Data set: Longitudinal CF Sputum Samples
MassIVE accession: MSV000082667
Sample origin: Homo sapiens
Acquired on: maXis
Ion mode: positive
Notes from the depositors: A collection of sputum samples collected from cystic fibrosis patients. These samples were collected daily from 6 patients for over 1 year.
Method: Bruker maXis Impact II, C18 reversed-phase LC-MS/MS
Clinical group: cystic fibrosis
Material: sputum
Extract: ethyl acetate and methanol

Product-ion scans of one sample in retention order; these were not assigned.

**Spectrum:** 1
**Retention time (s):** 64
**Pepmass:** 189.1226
86.092[100%]
87.094[6%]
132.100[52%]
133.111[5%]
143.113[11%]
$$$$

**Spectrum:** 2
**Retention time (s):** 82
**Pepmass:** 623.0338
243.938[21%]
455.986[25%]
477.991[61%]
540.011[100%]
558.014[27%]
623.036[58%]
$$$$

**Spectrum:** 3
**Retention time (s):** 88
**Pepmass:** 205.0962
118.061[22%]
130.062[4%]
132.078[10%]
142.062[5%]
143.071[7%]
144.079[28%]
146.057[100%]
147.061[10%]
159.090[16%]
170.058[11%]
188.069[65%]
189.072[6%]
$$$$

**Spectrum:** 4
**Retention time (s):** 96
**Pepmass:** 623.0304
331.956[32%]
393.974[37%]
413.983[37%]
477.990[49%]
540.002[78%]
558.019[60%]
623.028[100%]
$$$$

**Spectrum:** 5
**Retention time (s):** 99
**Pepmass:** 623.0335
393.971[32%]
477.991[47%]
540.008[100%]
558.019[53%]
623.036[95%]
$$$$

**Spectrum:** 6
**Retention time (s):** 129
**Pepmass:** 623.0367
411.982[31%]
455.986[28%]
540.005[100%]
558.016[69%]
623.034[93%]
$$$$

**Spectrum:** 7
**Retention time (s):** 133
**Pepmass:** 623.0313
331.955[31%]
351.975[29%]
393.964[37%]
477.994[42%]
540.008[97%]
558.022[36%]
623.030[100%]
$$$$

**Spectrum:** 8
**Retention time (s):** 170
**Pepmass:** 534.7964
70.060[47%]
98.056[17%]
126.052[31%]
127.083[100%]
129.099[18%]
155.080[78%]
167.116[17%]
195.111[31%]
244.129[46%]
252.132[18%]
283.174[28%]
380.228[48%]
381.233[15%]
477.286[19%]
$$$$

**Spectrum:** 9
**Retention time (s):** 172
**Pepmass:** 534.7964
70.060[44%]
98.056[23%]
126.052[31%]
127.084[92%]
129.099[34%]
155.080[100%]
195.112[28%]
244.130[47%]
252.135[22%]
283.176[45%]
349.189[14%]
380.229[66%]
477.279[19%]
526.299[16%]
$$$$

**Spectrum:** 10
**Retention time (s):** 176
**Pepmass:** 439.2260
70.060[47%]
72.077[17%]
102.053[14%]
110.068[100%]
116.067[11%]
126.052[14%]
129.099[19%]
136.073[17%]
143.117[17%]
199.109[14%]
215.141[46%]
221.103[12%]
227.101[24%]
356.146[15%]
$$$$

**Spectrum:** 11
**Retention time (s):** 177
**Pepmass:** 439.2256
70.060[30%]
72.075[19%]
110.067[100%]
111.070[10%]
143.116[16%]
156.074[10%]
171.114[11%]
199.106[18%]
215.138[42%]
221.101[18%]
227.103[22%]
267.111[14%]
356.146[17%]
396.156[11%]
$$$$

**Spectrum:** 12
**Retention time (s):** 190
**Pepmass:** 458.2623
70.061[22%]
72.075[10%]
84.077[6%]
86.092[14%]
101.068[5%]
102.051[5%]
110.066[5%]
113.068[6%]
129.099[15%]
145.058[6%]
215.138[100%]
216.144[6%]
226.120[7%]
229.151[8%]
$$$$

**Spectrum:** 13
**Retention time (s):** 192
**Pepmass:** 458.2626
70.061[28%]
72.075[12%]
74.054[12%]
84.041[10%]
84.076[8%]
86.093[34%]
110.066[10%]
120.081[6%]
129.098[11%]
130.082[17%]
173.128[7%]
215.138[100%]
216.139[17%]
226.120[6%]
$$$$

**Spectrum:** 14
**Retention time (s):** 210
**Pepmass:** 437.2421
72.075[11%]
84.076[15%]
86.091[19%]
110.068[31%]
120.078[100%]
121.081[9%]
129.098[25%]
136.073[25%]
145.095[17%]
159.090[10%]
186.123[9%]
221.127[11%]
257.126[10%]
265.153[9%]
$$$$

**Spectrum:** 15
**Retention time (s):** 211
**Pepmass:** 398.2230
70.060[10%]
84.039[10%]
86.091[86%]
110.068[100%]
120.080[19%]
129.100[11%]
167.091[25%]
178.135[13%]
195.085[13%]
223.152[11%]
224.113[19%]
252.109[31%]
337.198[19%]
365.195[16%]
$$$$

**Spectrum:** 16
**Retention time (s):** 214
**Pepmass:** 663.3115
70.059[18%]
86.091[15%]
120.076[15%]
136.074[19%]
145.060[17%]
155.079[27%]
175.117[34%]
185.089[13%]
202.080[13%]
297.156[13%]
342.141[15%]
368.162[15%]
628.342[100%]
629.343[28%]
$$$$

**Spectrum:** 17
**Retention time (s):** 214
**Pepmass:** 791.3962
86.092[12%]
173.090[33%]
185.090[12%]
251.104[16%]
268.127[14%]
286.140[14%]
286.177[38%]
338.137[14%]
357.215[14%]
435.194[100%]
436.196[22%]
437.188[13%]
506.228[25%]
791.400[9%]
$$$$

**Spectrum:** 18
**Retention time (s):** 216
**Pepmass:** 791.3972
145.095[10%]
173.091[41%]
185.092[12%]
251.105[21%]
268.130[18%]
286.142[15%]
286.176[52%]
287.178[11%]
338.137[12%]
357.214[12%]
399.171[10%]
435.192[100%]
436.193[25%]
506.227[16%]
$$$$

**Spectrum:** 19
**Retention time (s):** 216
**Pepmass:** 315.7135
72.075[13%]
84.077[45%]
86.092[53%]
120.077[10%]
129.099[100%]
130.102[11%]
153.106[7%]
155.117[9%]
157.132[7%]
173.127[45%]
174.129[10%]
188.071[11%]
228.134[7%]
228.171[10%]
$$$$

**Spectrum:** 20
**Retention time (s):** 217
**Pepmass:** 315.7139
84.076[38%]
85.080[5%]
86.091[38%]
87.051[6%]
128.103[7%]
129.099[100%]
155.117[6%]
173.126[38%]
183.112[5%]
183.150[6%]
200.136[5%]
228.134[13%]
228.170[6%]
242.195[5%]
$$$$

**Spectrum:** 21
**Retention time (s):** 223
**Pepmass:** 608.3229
70.060[31%]
86.093[48%]
129.099[51%]
130.046[53%]
136.073[24%]
147.073[81%]
159.089[100%]
173.127[69%]
201.122[40%]
217.081[40%]
229.117[29%]
234.106[72%]
298.154[31%]
343.160[24%]
$$$$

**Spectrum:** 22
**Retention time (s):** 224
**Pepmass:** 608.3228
70.059[23%]
84.041[12%]
86.092[15%]
129.100[44%]
130.047[35%]
147.074[45%]
159.089[100%]
169.132[19%]
173.125[53%]
217.080[28%]
234.107[53%]
272.120[14%]
298.155[26%]
315.185[26%]
$$$$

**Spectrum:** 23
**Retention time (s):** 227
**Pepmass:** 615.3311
70.060[33%]
86.092[22%]
129.099[39%]
130.047[46%]
147.074[81%]
159.090[99%]
173.127[60%]
201.121[34%]
217.080[42%]
234.108[100%]
284.162[26%]
286.139[19%]
315.183[24%]
482.259[18%]
$$$$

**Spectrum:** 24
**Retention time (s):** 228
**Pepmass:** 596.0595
84.076[52%]
86.092[45%]
102.052[17%]
110.068[27%]
129.099[100%]
130.085[16%]
136.073[81%]
147.111[25%]
186.122[20%]
189.084[36%]
201.122[24%]
218.150[19%]
240.132[21%]
301.151[18%]
$$$$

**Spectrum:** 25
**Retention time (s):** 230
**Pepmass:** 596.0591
70.060[18%]
84.038[16%]
84.076[41%]
86.092[48%]
102.051[18%]
120.078[21%]
129.099[100%]
136.073[76%]
166.086[16%]
186.124[14%]
189.086[21%]
201.123[14%]
218.149[16%]
227.101[20%]
$$$$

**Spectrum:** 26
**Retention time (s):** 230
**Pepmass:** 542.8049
70.060[22%]
86.092[88%]
120.078[100%]
129.099[29%]
140.068[21%]
166.085[36%]
183.148[26%]
199.181[32%]
203.102[50%]
231.098[25%]
249.123[54%]
267.134[49%]
277.121[20%]
325.187[21%]
$$$$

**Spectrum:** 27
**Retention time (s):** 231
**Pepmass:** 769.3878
72.076[29%]
86.092[48%]
136.074[12%]
155.080[17%]
175.117[38%]
185.162[91%]
213.159[45%]
285.121[15%]
299.133[12%]
386.166[15%]
454.232[14%]
611.328[15%]
628.342[100%]
629.343[26%]
$$$$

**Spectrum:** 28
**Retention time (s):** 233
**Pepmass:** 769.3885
72.075[27%]
86.091[39%]
155.080[12%]
175.117[32%]
185.164[100%]
186.165[11%]
213.159[39%]
268.165[13%]
285.121[12%]
361.186[18%]
386.166[13%]
611.323[14%]
628.342[93%]
629.345[22%]
$$$$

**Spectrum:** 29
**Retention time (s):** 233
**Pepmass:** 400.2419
70.061[39%]
72.075[14%]
86.092[100%]
112.082[13%]
120.078[86%]
121.079[14%]
143.115[30%]
157.093[23%]
171.114[15%]
173.127[16%]
175.111[15%]
199.179[21%]
229.153[15%]
255.145[20%]
$$$$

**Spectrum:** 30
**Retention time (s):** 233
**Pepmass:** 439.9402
70.060[24%]
84.077[9%]
86.091[43%]
102.052[10%]
110.068[10%]
120.077[11%]
129.098[20%]
199.181[10%]
215.137[100%]
216.141[16%]
227.112[8%]
270.191[12%]
355.282[8%]
383.278[8%]
$$$$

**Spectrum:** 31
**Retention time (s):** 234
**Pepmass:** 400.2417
70.060[46%]
72.076[23%]
86.093[28%]
120.077[100%]
121.081[12%]
129.100[18%]
140.080[12%]
143.115[35%]
157.096[11%]
173.126[22%]
175.118[11%]
185.090[18%]
255.144[27%]
272.172[11%]
$$$$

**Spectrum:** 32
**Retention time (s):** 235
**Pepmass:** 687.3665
86.092[26%]
136.073[18%]
171.111[16%]
186.085[16%]
187.144[21%]
203.137[24%]
244.093[82%]
285.117[22%]
315.130[17%]
329.184[19%]
372.153[100%]
457.240[28%]
458.230[18%]
485.239[24%]
$$$$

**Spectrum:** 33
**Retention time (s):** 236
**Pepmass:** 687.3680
86.091[21%]
143.115[21%]
186.086[19%]
187.070[22%]
187.142[19%]
244.092[75%]
285.120[29%]
301.116[23%]
312.156[23%]
344.157[22%]
372.151[100%]
383.193[21%]
457.243[24%]
485.238[27%]
$$$$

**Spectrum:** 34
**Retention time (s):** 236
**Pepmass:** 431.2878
70.059[5%]
86.092[65%]
87.096[6%]
116.068[4%]
120.078[10%]
129.099[13%]
143.114[4%]
173.127[100%]
174.130[10%]
187.139[3%]
199.180[5%]
201.122[22%]
229.154[6%]
231.169[12%]
$$$$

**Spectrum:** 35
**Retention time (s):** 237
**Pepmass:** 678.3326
72.076[17%]
84.076[13%]
86.092[19%]
102.050[17%]
110.069[13%]
120.077[13%]
129.101[27%]
136.073[100%]
159.091[24%]
173.126[16%]
263.138[17%]
264.139[13%]
281.151[22%]
512.216[37%]
$$$$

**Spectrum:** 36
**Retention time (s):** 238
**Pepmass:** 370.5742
70.060[46%]
84.075[34%]
86.092[79%]
112.084[38%]
129.099[36%]
130.084[24%]
155.080[49%]
157.108[50%]
187.071[25%]
225.169[49%]
242.199[82%]
270.193[54%]
284.122[68%]
355.282[100%]
$$$$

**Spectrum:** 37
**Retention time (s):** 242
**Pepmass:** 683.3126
70.059[13%]
86.091[22%]
129.099[17%]
133.058[20%]
185.127[10%]
211.144[9%]
216.095[8%]
229.155[62%]
244.092[70%]
284.194[10%]
310.105[10%]
327.131[100%]
345.142[48%]
440.220[13%]
$$$$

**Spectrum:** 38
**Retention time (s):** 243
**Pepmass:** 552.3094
70.060[54%]
72.076[89%]
86.092[74%]
110.068[100%]
136.073[40%]
143.116[65%]
169.131[53%]
171.111[39%]
245.188[44%]
331.169[93%]
356.145[58%]
424.148[40%]
465.207[62%]
493.204[93%]
$$$$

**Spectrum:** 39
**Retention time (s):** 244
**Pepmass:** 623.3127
70.060[62%]
86.092[42%]
102.053[49%]
104.050[65%]
120.076[68%]
129.102[49%]
136.073[100%]
143.114[35%]
201.117[55%]
229.118[52%]
299.129[36%]
475.991[39%]
540.010[58%]
558.015[51%]
$$$$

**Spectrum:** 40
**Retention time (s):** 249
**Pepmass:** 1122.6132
214.117[16%]
304.152[14%]
328.164[26%]
396.225[16%]
496.252[39%]
514.288[100%]
515.292[21%]
581.342[13%]
592.318[16%]
609.337[78%]
610.335[32%]
627.379[15%]
906.496[17%]
1122.608[17%]
$$$$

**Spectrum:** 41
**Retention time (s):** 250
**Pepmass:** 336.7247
74.055[12%]
86.092[43%]
112.083[18%]
132.099[9%]
155.080[9%]
157.106[8%]
169.107[16%]
186.132[11%]
197.102[22%]
214.130[20%]
282.196[12%]
299.220[100%]
300.223[16%]
327.213[34%]
$$$$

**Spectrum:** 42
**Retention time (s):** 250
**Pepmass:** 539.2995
70.059[34%]
84.076[20%]
86.092[44%]
110.067[39%]
112.084[12%]
120.077[100%]
129.100[36%]
159.077[15%]
169.132[21%]
177.102[14%]
186.124[17%]
237.135[13%]
255.144[14%]
308.175[13%]
$$$$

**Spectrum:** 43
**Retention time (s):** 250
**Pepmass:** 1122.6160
214.119[11%]
282.181[10%]
298.177[10%]
328.161[12%]
496.250[26%]
497.236[21%]
514.288[100%]
515.292[20%]
609.336[46%]
610.324[27%]
795.460[16%]
906.507[11%]
907.500[10%]
1122.615[19%]
$$$$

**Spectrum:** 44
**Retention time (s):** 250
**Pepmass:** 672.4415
86.090[12%]
120.077[10%]
129.096[10%]
136.074[9%]
155.076[9%]
215.139[11%]
243.132[19%]
247.111[9%]
282.195[10%]
314.172[22%]
559.352[14%]
560.356[9%]
655.426[14%]
672.440[100%]
$$$$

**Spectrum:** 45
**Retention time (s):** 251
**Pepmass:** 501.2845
70.061[32%]
86.091[71%]
102.053[10%]
110.067[100%]
120.078[36%]
129.099[18%]
132.101[21%]
136.074[16%]
169.130[25%]
197.128[16%]
199.107[10%]
215.137[20%]
229.153[15%]
399.239[12%]
$$$$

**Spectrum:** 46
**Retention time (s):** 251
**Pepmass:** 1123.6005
217.117[15%]
298.171[8%]
304.150[9%]
329.148[10%]
396.225[7%]
497.238[36%]
514.288[100%]
515.291[30%]
610.315[45%]
611.324[11%]
627.375[9%]
795.463[8%]
907.484[8%]
1123.613[9%]
$$$$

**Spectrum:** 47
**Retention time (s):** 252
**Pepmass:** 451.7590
70.060[12%]
86.092[45%]
120.079[22%]
128.104[10%]
173.127[100%]
174.131[13%]
185.100[15%]
237.135[25%]
238.138[11%]
254.162[51%]
302.172[17%]
373.240[12%]
384.201[18%]
401.234[12%]
$$$$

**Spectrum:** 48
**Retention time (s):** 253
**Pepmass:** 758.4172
70.060[11%]
72.076[4%]
86.092[18%]
173.090[8%]
187.106[100%]
188.109[7%]
199.107[4%]
201.086[12%]
215.139[4%]
270.143[4%]
288.120[4%]
288.155[12%]
300.157[4%]
357.143[6%]
$$$$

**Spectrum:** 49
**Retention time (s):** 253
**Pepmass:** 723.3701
72.075[21%]
86.091[68%]
136.072[36%]
145.059[21%]
185.164[100%]
187.108[17%]
205.102[17%]
213.159[40%]
242.110[21%]
285.119[19%]
299.137[17%]
368.155[26%]
386.168[25%]
629.336[18%]
$$$$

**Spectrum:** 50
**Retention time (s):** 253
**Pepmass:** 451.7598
70.060[18%]
86.092[47%]
120.079[10%]
173.127[100%]
174.129[11%]
185.100[16%]
237.135[27%]
254.162[46%]
259.158[13%]
302.170[17%]
373.235[18%]
384.205[14%]
401.232[15%]
449.241[12%]
$$$$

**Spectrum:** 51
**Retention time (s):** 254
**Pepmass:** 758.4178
70.060[14%]
72.075[7%]
84.076[8%]
86.091[29%]
129.100[5%]
173.092[6%]
187.106[100%]
188.108[12%]
201.085[18%]
288.120[6%]
288.158[14%]
300.158[5%]
357.142[7%]
399.224[5%]
$$$$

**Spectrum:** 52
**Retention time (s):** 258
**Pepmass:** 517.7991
72.076[10%]
84.040[22%]
84.076[30%]
86.092[26%]
90.050[11%]
102.051[34%]
120.077[100%]
129.099[58%]
173.127[75%]
177.101[11%]
201.086[44%]
201.123[41%]
228.170[12%]
499.324[12%]
$$$$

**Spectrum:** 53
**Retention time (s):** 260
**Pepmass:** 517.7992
84.040[28%]
84.076[23%]
86.092[24%]
90.051[12%]
102.050[35%]
120.077[100%]
129.100[44%]
173.127[96%]
174.130[12%]
177.101[15%]
201.086[43%]
201.122[36%]
228.169[12%]
242.150[12%]
$$$$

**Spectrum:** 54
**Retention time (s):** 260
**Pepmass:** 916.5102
70.059[21%]
104.048[22%]
159.090[100%]
201.120[22%]
234.144[23%]
258.109[47%]
326.174[66%]
386.139[21%]
386.209[21%]
425.241[25%]
526.259[22%]
542.320[65%]
544.224[25%]
789.991[56%]
$$$$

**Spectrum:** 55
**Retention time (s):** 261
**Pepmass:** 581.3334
70.059[20%]
72.076[16%]
84.076[49%]
86.092[71%]
102.050[17%]
110.068[19%]
129.099[100%]
186.122[39%]
212.101[44%]
226.122[24%]
297.155[17%]
325.190[17%]
386.181[24%]
515.227[21%]
$$$$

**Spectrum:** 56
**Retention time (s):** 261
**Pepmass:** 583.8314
84.040[22%]
84.075[40%]
86.091[69%]
129.099[100%]
132.098[23%]
186.123[56%]
200.100[21%]
212.102[50%]
215.140[19%]
226.119[27%]
299.171[20%]
325.187[27%]
386.179[27%]
515.222[19%]
$$$$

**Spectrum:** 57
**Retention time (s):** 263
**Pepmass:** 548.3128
70.060[12%]
72.076[9%]
86.092[22%]
101.070[6%]
110.067[11%]
120.076[32%]
129.099[11%]
132.098[8%]
159.087[6%]
191.117[35%]
219.110[31%]
229.154[100%]
230.159[8%]
318.177[6%]
$$$$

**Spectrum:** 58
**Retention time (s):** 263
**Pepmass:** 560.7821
72.076[15%]
86.092[22%]
129.099[14%]
136.072[24%]
159.091[13%]
213.085[25%]
223.107[100%]
224.112[18%]
251.103[36%]
270.109[22%]
287.138[33%]
370.172[15%]
380.145[36%]
398.167[39%]
$$$$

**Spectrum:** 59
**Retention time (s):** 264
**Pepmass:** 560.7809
70.060[14%]
72.076[18%]
86.092[30%]
132.100[13%]
136.073[23%]
213.084[13%]
223.108[100%]
224.110[13%]
251.103[43%]
270.108[21%]
287.136[37%]
370.174[13%]
380.146[27%]
398.168[27%]
$$$$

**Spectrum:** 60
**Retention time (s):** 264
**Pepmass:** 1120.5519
223.108[9%]
251.103[14%]
287.136[9%]
380.147[45%]
398.168[35%]
469.244[8%]
493.230[8%]
497.233[22%]
628.331[100%]
629.334[25%]
741.415[10%]
890.387[15%]
989.456[11%]
1120.554[11%]
$$$$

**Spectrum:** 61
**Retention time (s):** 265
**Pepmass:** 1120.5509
251.102[11%]
287.136[17%]
380.147[31%]
398.167[35%]
399.169[11%]
469.236[12%]
493.224[12%]
497.236[32%]
498.235[15%]
610.323[13%]
628.328[100%]
629.332[46%]
890.381[15%]
1120.544[15%]
$$$$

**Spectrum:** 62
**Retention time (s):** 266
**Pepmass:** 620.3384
72.076[34%]
84.040[28%]
84.075[86%]
86.092[100%]
102.049[27%]
110.066[28%]
120.077[66%]
129.100[86%]
136.071[52%]
187.106[59%]
201.119[31%]
211.141[28%]
215.140[54%]
540.003[56%]
$$$$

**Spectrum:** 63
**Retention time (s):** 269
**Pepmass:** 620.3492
84.076[48%]
86.093[85%]
110.067[37%]
120.077[100%]
129.100[96%]
130.062[30%]
201.121[28%]
211.144[23%]
213.083[33%]
215.133[26%]
230.113[91%]
230.151[25%]
383.275[23%]
540.009[64%]
$$$$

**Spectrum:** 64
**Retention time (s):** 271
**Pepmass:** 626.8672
70.060[18%]
86.092[27%]
129.097[7%]
159.091[6%]
169.129[7%]
183.147[6%]
201.124[10%]
211.144[7%]
215.138[100%]
216.140[17%]
229.118[8%]
229.154[7%]
358.168[9%]
540.368[7%]
$$$$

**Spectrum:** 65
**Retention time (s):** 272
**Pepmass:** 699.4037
86.091[100%]
120.077[11%]
129.099[34%]
136.072[9%]
159.088[9%]
201.118[11%]
229.119[42%]
245.184[9%]
269.123[9%]
314.204[9%]
342.206[24%]
352.162[10%]
371.194[16%]
571.247[13%]
$$$$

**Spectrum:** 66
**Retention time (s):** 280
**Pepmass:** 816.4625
159.089[19%]
272.176[100%]
287.172[18%]
297.156[33%]
300.169[33%]
315.166[37%]
400.255[23%]
428.247[23%]
483.234[24%]
501.243[36%]
586.330[19%]
596.319[22%]
614.325[19%]
816.457[26%]
$$$$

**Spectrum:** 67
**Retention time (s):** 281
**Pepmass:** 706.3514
70.060[78%]
86.092[28%]
136.073[41%]
165.053[31%]
173.126[29%]
181.059[39%]
182.080[54%]
198.122[39%]
199.071[36%]
217.081[100%]
226.119[58%]
245.075[37%]
313.150[39%]
410.207[28%]
$$$$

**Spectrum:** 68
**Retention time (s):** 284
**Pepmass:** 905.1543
86.092[40%]
129.099[31%]
130.048[32%]
147.074[50%]
173.089[26%]
201.085[31%]
217.081[29%]
234.107[100%]
238.119[32%]
256.130[36%]
369.214[27%]
430.231[41%]
701.348[41%]
903.446[27%]
$$$$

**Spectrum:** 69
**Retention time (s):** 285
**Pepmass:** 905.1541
86.092[35%]
129.099[25%]
130.048[26%]
147.075[46%]
159.091[25%]
201.086[25%]
217.082[22%]
234.109[100%]
238.118[28%]
256.129[29%]
369.212[29%]
430.230[25%]
701.345[23%]
903.440[23%]
$$$$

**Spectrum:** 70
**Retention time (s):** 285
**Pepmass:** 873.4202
86.092[22%]
231.061[20%]
231.171[13%]
256.166[14%]
273.071[14%]
388.099[100%]
389.100[16%]
473.189[36%]
501.183[92%]
502.185[16%]
572.221[96%]
573.220[27%]
643.255[24%]
644.258[14%]
$$$$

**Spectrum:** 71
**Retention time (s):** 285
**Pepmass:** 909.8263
86.091[47%]
129.097[25%]
130.048[21%]
147.075[40%]
159.090[26%]
173.092[21%]
201.085[28%]
217.081[27%]
234.107[100%]
238.120[23%]
256.131[21%]
369.214[26%]
430.231[40%]
715.359[23%]
$$$$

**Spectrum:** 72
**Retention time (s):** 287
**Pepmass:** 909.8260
70.060[20%]
86.091[37%]
129.098[22%]
130.047[37%]
147.074[49%]
159.090[19%]
169.095[22%]
201.088[22%]
217.079[22%]
234.107[100%]
256.131[38%]
369.213[31%]
430.229[32%]
903.436[19%]
$$$$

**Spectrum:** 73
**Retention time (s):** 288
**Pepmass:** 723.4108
70.060[26%]
86.092[100%]
101.067[25%]
118.083[35%]
120.077[32%]
129.098[50%]
136.074[22%]
167.079[20%]
187.144[76%]
212.101[67%]
226.119[29%]
230.073[20%]
280.169[28%]
325.190[21%]
$$$$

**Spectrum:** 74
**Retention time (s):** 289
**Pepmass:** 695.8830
86.092[27%]
114.052[23%]
129.098[83%]
183.075[56%]
201.086[20%]
240.098[100%]
242.186[24%]
258.108[87%]
260.088[24%]
331.161[29%]
357.178[65%]
359.156[37%]
393.250[18%]
428.217[32%]
$$$$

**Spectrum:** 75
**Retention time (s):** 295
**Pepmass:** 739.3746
70.060[25%]
86.092[12%]
126.055[8%]
136.073[100%]
181.059[11%]
198.122[10%]
199.074[8%]
217.082[42%]
226.120[18%]
245.076[19%]
281.150[35%]
313.148[11%]
410.203[8%]
653.833[10%]
$$$$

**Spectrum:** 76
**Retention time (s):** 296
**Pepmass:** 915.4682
86.090[15%]
172.060[29%]
185.128[14%]
229.151[15%]
231.164[14%]
259.094[32%]
301.107[34%]
430.147[100%]
431.146[23%]
543.228[53%]
544.234[17%]
614.268[73%]
685.295[33%]
789.992[23%]
$$$$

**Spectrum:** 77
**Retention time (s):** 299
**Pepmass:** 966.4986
169.095[12%]
169.131[8%]
197.127[15%]
199.178[8%]
211.143[7%]
227.174[10%]
316.168[22%]
324.230[21%]
379.200[10%]
431.197[8%]
547.287[100%]
548.291[22%]
743.412[25%]
744.417[10%]
$$$$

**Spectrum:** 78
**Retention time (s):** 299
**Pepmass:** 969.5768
169.132[15%]
197.128[13%]
316.166[18%]
324.231[19%]
388.099[27%]
431.195[14%]
473.194[14%]
501.183[47%]
547.290[100%]
548.294[31%]
572.221[77%]
573.222[19%]
643.255[41%]
743.410[23%]
$$$$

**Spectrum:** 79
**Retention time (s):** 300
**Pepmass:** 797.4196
86.093[11%]
169.132[84%]
197.128[63%]
198.127[14%]
312.197[27%]
313.194[11%]
316.133[41%]
317.133[9%]
345.159[11%]
373.153[100%]
374.154[15%]
458.239[46%]
486.236[68%]
487.237[13%]
$$$$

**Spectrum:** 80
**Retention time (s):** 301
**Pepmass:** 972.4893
86.091[17%]
231.061[9%]
273.072[10%]
388.100[58%]
389.100[10%]
473.187[24%]
501.183[76%]
502.185[19%]
547.285[18%]
572.221[100%]
573.227[21%]
643.257[48%]
644.259[19%]
756.353[8%]
$$$$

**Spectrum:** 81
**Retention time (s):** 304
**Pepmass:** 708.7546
84.075[14%]
86.092[100%]
129.099[74%]
186.123[45%]
201.121[21%]
228.135[30%]
229.118[26%]
242.189[11%]
299.207[17%]
313.227[12%]
341.222[12%]
342.204[34%]
404.251[14%]
625.398[12%]
$$$$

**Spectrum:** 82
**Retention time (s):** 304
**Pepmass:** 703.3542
84.077[15%]
86.091[100%]
129.099[85%]
186.122[50%]
201.122[18%]
228.132[30%]
229.118[34%]
242.186[24%]
313.225[19%]
341.220[19%]
342.203[41%]
398.275[19%]
404.253[21%]
625.403[18%]
$$$$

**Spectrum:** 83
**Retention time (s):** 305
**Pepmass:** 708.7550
84.076[14%]
86.092[100%]
129.099[75%]
186.123[40%]
201.122[16%]
228.134[30%]
229.119[29%]
299.208[12%]
313.226[14%]
341.220[12%]
342.203[31%]
398.277[11%]
404.252[12%]
625.406[12%]
$$$$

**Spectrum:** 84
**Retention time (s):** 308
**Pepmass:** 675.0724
84.077[11%]
86.092[100%]
129.100[61%]
183.112[9%]
186.121[14%]
201.123[21%]
228.134[20%]
229.117[22%]
242.183[8%]
246.183[8%]
342.206[15%]
398.236[9%]
416.289[9%]
643.414[13%]
$$$$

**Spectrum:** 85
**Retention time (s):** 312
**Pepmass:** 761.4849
70.059[11%]
86.092[20%]
129.100[18%]
155.080[10%]
187.143[100%]
199.106[13%]
215.137[22%]
226.157[28%]
270.149[14%]
272.171[11%]
283.169[12%]
369.216[14%]
382.248[11%]
456.245[14%]
$$$$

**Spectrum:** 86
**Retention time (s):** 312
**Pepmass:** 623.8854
70.060[10%]
84.076[10%]
86.092[26%]
110.066[11%]
157.097[11%]
171.110[11%]
173.087[10%]
187.141[22%]
199.180[12%]
215.137[10%]
270.140[10%]
540.001[21%]
558.016[11%]
622.028[100%]
$$$$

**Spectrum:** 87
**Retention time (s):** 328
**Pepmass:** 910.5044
86.092[19%]
169.132[61%]
197.128[11%]
229.154[100%]
230.158[9%]
316.130[27%]
373.151[52%]
374.156[13%]
425.275[18%]
458.242[56%]
459.244[13%]
486.234[52%]
487.237[18%]
583.288[11%]
$$$$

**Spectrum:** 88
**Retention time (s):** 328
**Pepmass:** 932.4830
136.073[5%]
169.133[7%]
295.167[7%]
410.282[5%]
819.407[17%]
820.402[13%]
932.486[100%]
$$$$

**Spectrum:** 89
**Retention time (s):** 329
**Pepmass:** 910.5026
86.092[21%]
169.132[83%]
197.129[8%]
229.154[100%]
230.156[11%]
316.129[23%]
373.152[68%]
374.155[11%]
425.279[15%]
458.242[43%]
459.242[15%]
486.235[59%]
487.239[22%]
583.287[9%]
$$$$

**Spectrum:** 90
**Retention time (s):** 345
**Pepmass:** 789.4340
70.059[23%]
86.091[43%]
169.131[34%]
229.155[100%]
316.131[50%]
326.170[30%]
327.133[18%]
345.157[16%]
373.151[43%]
454.232[18%]
458.241[33%]
486.235[30%]
537.268[24%]
555.277[20%]
$$$$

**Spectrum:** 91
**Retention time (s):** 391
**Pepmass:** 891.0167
86.092[19%]
87.049[8%]
123.039[9%]
136.078[8%]
229.153[100%]
237.111[7%]
259.103[30%]
315.176[8%]
344.192[7%]
357.173[7%]
372.186[10%]
457.274[8%]
485.279[8%]
640.365[7%]
$$$$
